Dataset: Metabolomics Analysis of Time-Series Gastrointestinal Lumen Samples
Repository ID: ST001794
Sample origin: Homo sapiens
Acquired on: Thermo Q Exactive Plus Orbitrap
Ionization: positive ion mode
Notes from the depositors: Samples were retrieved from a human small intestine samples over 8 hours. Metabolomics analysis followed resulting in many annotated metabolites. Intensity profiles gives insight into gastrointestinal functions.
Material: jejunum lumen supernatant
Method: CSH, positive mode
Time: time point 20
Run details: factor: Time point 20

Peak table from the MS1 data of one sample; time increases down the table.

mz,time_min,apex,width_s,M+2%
213.2324,6.96,1.2e5,3,-
199.1820,6.96,9.0e4,11,-
227.9562,6.96,8.7e4,5,-
586.5430,6.97,2.2e5,4,-
607.4723,6.97,1.9e5,5,-
198.1967,6.97,1.5e5,10,-
215.1058,6.97,1.3e5,2,-
436.3289,6.98,1.8e5,12,-
138.0920,6.98,1.4e5,3,-
281.2682,6.98,1.2e5,8,-
764.5765,6.98,1.0e5,9,-
744.8544,6.98,9.0e4,4,-
398.8992,6.99,1.6e5,42,-
209.2021,6.99,1.2e5,3,-
981.7777,6.99,9.1e4,3,-
312.2546,6.99,8.9e4,5,-
582.5530,7.00,1.1e5,4,-
422.3282,7.02,1.3e5,3,-
215.0351,7.02,8.9e4,7,-
759.2259,7.02,4.8e5,5,-
645.6221,7.02,4.3e5,4,-
760.2238,7.02,4.1e5,4,11
612.5588,7.02,3.1e5,4,-
1012.8246,7.02,3.0e5,4,-
633.4877,7.02,2.3e5,4,-
621.5397,7.02,2.3e5,4,-
294.2441,7.02,1.4e5,17,-
690.5334,7.02,1.3e5,3,-
701.6831,7.02,1.0e5,4,-
1222.0994,7.02,9.8e4,2,-
177.0223,7.02,9.3e4,5,-
415.2130,7.02,9.1e4,8,-
640.5902,7.02,9.0e4,3,-
596.5999,7.03,2.4e5,6,-
341.3177,7.03,1.8e5,15,-
214.1163,7.03,1.5e5,5,-
196.1195,7.04,1.1e5,6,-
704.6190,7.04,9.1e4,2,-
157.9910,7.05,9.9e4,5,-
188.1287,7.05,8.9e4,5,-
214.1511,7.06,3.5e5,5,-
140.9975,7.06,9.6e4,4,-
198.1347,7.06,9.5e4,5,-
638.5747,7.08,2.5e5,4,-
158.0639,7.08,9.0e4,5,-
142.9968,7.09,3.1e5,26,-
616.5669,7.09,1.7e5,4,-
660.5108,7.09,1.5e5,3,-
666.6059,7.09,8.7e4,4,-
283.2647,7.10,2.0e5,4,-
659.5041,7.10,2.0e5,4,-
214.9532,7.10,9.9e4,1,-
125.1079,7.11,4.6e5,99,-
570.5443,7.11,2.8e5,4,-
594.5845,7.11,1.3e5,3,-
232.1150,7.11,1.1e5,25,-
132.1389,7.11,8.8e4,3,-
214.0364,7.12,4.3e5,3,-
198.1776,7.12,3.4e5,24,-
593.6199,7.12,1.6e5,4,-
592.5262,7.12,1.5e5,3,-
214.0680,7.12,1.4e5,5,-
230.1414,7.12,9.3e4,10,-
617.5696,7.12,8.9e4,2,-
160.0318,7.12,1.0e5,2,-
214.1131,7.15,2.2e5,9,-
196.1807,7.16,1.7e5,15,-
668.5979,7.18,1.4e5,3,-
180.1027,7.18,1.4e5,5,-
463.4501,7.18,5.6e5,4,-
922.7733,7.18,1.1e5,6,-
140.9978,7.18,1.0e5,11,-
260.1522,7.18,9.5e4,3,-
339.3466,7.18,9.4e4,4,-
228.2336,7.18,8.9e4,20,-
927.7295,7.19,2.8e5,4,-
243.9426,7.19,1.4e5,5,-
628.5532,7.19,1.2e5,4,-
210.0592,7.20,1.4e5,5,-
605.5144,7.20,1.1e5,4,-
642.5822,7.20,9.4e4,4,-
633.5090,7.21,1.7e5,5,-
213.2328,7.21,9.7e4,4,-
142.0044,7.22,4.2e5,6,-
350.2554,7.22,1.7e5,4,-
142.9966,7.22,2.3e5,2,-
702.8659,7.22,9.1e4,11,-
196.1808,7.23,1.8e5,2,-
158.0354,7.23,1.4e5,5,-
215.1058,7.23,1.3e5,5,-
291.2442,7.24,1.2e5,8,-
141.1392,7.24,1.1e5,13,-
214.1510,7.25,4.4e5,6,-
836.6608,7.25,1.3e5,4,-
359.3283,7.25,1.1e5,8,-
462.8753,7.26,1.1e5,4,-
346.8823,7.27,1.4e5,8,-
431.2402,7.27,9.4e4,5,-
196.2222,7.28,1.1e5,5,-
196.1807,7.28,1.8e5,7,-
